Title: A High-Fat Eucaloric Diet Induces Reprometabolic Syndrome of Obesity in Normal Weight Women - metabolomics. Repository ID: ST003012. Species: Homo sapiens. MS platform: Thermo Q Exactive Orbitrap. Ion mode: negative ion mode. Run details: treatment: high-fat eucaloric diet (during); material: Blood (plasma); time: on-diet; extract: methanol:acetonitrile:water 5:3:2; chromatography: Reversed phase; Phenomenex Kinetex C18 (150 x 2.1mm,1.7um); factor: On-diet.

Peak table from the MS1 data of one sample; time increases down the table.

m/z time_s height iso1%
391.271 135 4.6e4 -
293.213 135 7.7e4 -
170.072 135 7.0e4 -
339.327 135 5.5e4 -
237.150 135 2.5e5 -
295.228 135 2.5e5 -
227.202 135 2.1e5 -
253.121 135 6.3e4 -
135.038 135 4.7e4 -
104.024 136 2.8e5 -
267.197 136 1.7e5 -
106.036 136 1.2e5 -
531.249 136 8.9e4 -
337.239 136 6.6e4 -
748.529 136 4.4e4 -
545.265 136 1.3e5 -
253.181 136 8.3e4 -
177.164 136 9.9e4 -
271.228 137 4.0e5 20
325.239 137 7.0e4 -
387.256 137 6.0e4 -
209.154 137 5.8e4 -
389.275 137 4.0e5 -
405.305 137 3.4e5 -
243.197 137 2.8e5 -
449.295 137 2.4e5 -
341.174 137 2.2e5 -
611.406 137 1.5e5 54
343.171 137 8.2e4 -
439.256 137 6.3e4 -
351.181 137 6.1e4 -
149.054 137 5.5e4 -
392.320 137 5.5e4 -
129.029 137 5.5e4 -
162.030 137 5.3e4 -
194.988 137 5.2e4 -
84.020 137 4.7e4 -
431.319 137 1.3e5 -
363.255 137 8.4e4 -
755.580 137 4.7e4 -
233.155 138 3.7e5 -
128.958 138 5.9e4 -
467.322 138 5.8e4 -
701.537 138 5.6e4 -
503.360 138 5.3e4 -
314.242 138 5.0e4 -
605.428 138 4.7e4 -
247.171 138 3.0e5 -
429.302 138 9.0e4 -
135.038 138 5.2e4 -
149.008 138 1.3e5 -
527.451 138 6.3e4 -
805.580 138 4.4e4 -
313.239 139 2.4e5 -
166.040 139 2.3e5 -
198.158 139 3.3e5 -
269.249 139 5.1e4 -
293.127 140 6.1e4 -
231.100 140 6.0e4 -
242.105 140 4.8e4 -
535.408 140 8.1e4 -
528.256 140 6.2e4 -
340.204 140 4.6e4 -
549.290 141 1.2e5 -
283.228 141 9.7e4 -
545.210 141 8.7e4 -
553.467 141 5.9e4 -
588.241 141 4.7e4 -
507.369 141 4.0e4 -
100.998 141 1.8e5 -
451.292 141 6.4e4 -
205.159 141 4.0e5 -
144.922 141 7.6e4 -
285.244 141 7.2e4 -
84.020 141 5.9e4 -
103.039 141 5.4e4 -
339.254 142 8.9e4 -
587.239 142 8.5e4 -
474.389 142 7.1e4 -
390.277 142 9.4e4 -
201.097 142 8.3e4 -
489.359 142 7.4e4 -
461.328 142 6.2e4 -
147.055 142 5.8e4 -
123.030 142 5.6e4 -
373.278 142 4.8e4 -
134.046 142 4.6e4 -
257.212 143 1.6e5 -
468.235 143 9.8e4 -
617.063 143 8.7e4 -
351.254 143 5.9e4 -
151.070 143 6.7e4 -
297.047 144 9.5e4 -
327.255 144 5.8e4 -
125.071 144 4.8e4 -
162.086 144 7.5e4 -
607.444 145 3.6e5 42
299.259 145 2.8e5 19
267.158 145 2.0e5 -
443.280 145 1.3e5 -
505.375 145 1.1e5 -
481.354 145 7.9e4 -
281.174 145 7.4e4 -
527.201 145 6.8e4 -
207.088 145 5.8e4 -
467.233 145 2.9e5 -
275.202 145 2.5e5 -
509.261 145 1.8e5 -
361.279 145 1.5e5 -
528.256 145 8.1e4 -
467.322 145 7.3e4 -
472.259 145 6.9e4 -
392.320 145 5.8e4 -
339.237 145 5.5e4 -
470.286 145 2.4e5 -
780.520 145 1.8e5 47
521.389 145 1.1e5 -
463.344 145 1.0e5 -
677.450 145 7.7e4 -
672.353 145 6.1e4 -
474.389 145 5.9e4 -
554.347 145 4.5e4 -
94.003 146 1.3e5 -
147.075 146 7.0e4 -
97.003 146 5.6e4 -
389.331 146 1.3e5 -
269.249 146 4.7e4 -
299.202 147 1.9e5 -
794.574 147 7.8e4 -
240.089 147 5.5e4 -
313.079 147 4.9e4 -
128.958 147 4.7e4 -
165.040 148 2.8e5 -
535.274 148 1.5e5 -
223.028 148 1.4e5 -
240.058 148 1.1e5 -
241.057 148 8.8e4 -
231.100 148 8.7e4 -
110.023 148 7.9e4 -
149.054 148 7.7e4 -
232.084 148 7.0e4 -
119.048 148 6.9e4 -
213.078 148 6.7e4 -
291.112 148 6.3e4 -
258.100 148 6.3e4 -
853.580 148 5.9e4 -
785.671 148 5.8e4 -
127.014 148 5.2e4 -
525.202 148 3.0e5 40
779.518 148 2.6e5 -
555.482 148 1.9e5 -
409.262 148 1.4e5 -
389.258 148 1.3e5 -
633.459 148 9.1e4 -
417.303 148 8.7e4 -
483.370 148 8.0e4 -
510.263 148 6.1e4 -
293.173 148 5.6e4 -
595.495 148 5.5e4 -
465.308 148 4.5e4 -
481.303 148 9.8e4 -
147.055 148 7.5e4 -
135.038 148 7.4e4 -
341.270 148 7.2e4 -
236.094 148 6.0e4 -
495.318 149 7.6e4 -
151.070 149 7.2e4 -
245.116 149 5.4e4 -
455.269 149 4.5e5 26
491.298 149 8.1e4 -
106.036 150 1.9e5 -
521.259 150 1.5e5 -
409.273 150 7.5e4 -
377.274 150 1.0e5 -
169.061 150 6.5e4 -
126.030 150 6.4e4 -
244.084 150 5.1e4 -
249.089 150 9.6e4 -
144.922 151 9.5e4 -
513.238 151 8.8e4 -
298.247 151 7.2e4 -
149.082 151 2.4e5 -
119.035 151 2.3e5 -
527.254 151 2.0e5 -
122.071 151 1.7e5 -
145.059 151 9.2e4 -
282.111 151 9.0e4 -
164.057 151 8.9e4 -
265.121 151 7.9e4 -
347.263 151 7.5e4 -
162.086 151 7.2e4 -
231.089 151 7.1e4 -
172.051 151 6.8e4 -
207.088 151 6.7e4 -
177.041 151 6.4e4 -
84.020 151 6.2e4 -
104.024 151 4.4e5 -
80.024 151 4.1e5 -
445.239 151 4.0e5 27
158.071 151 3.0e5 -
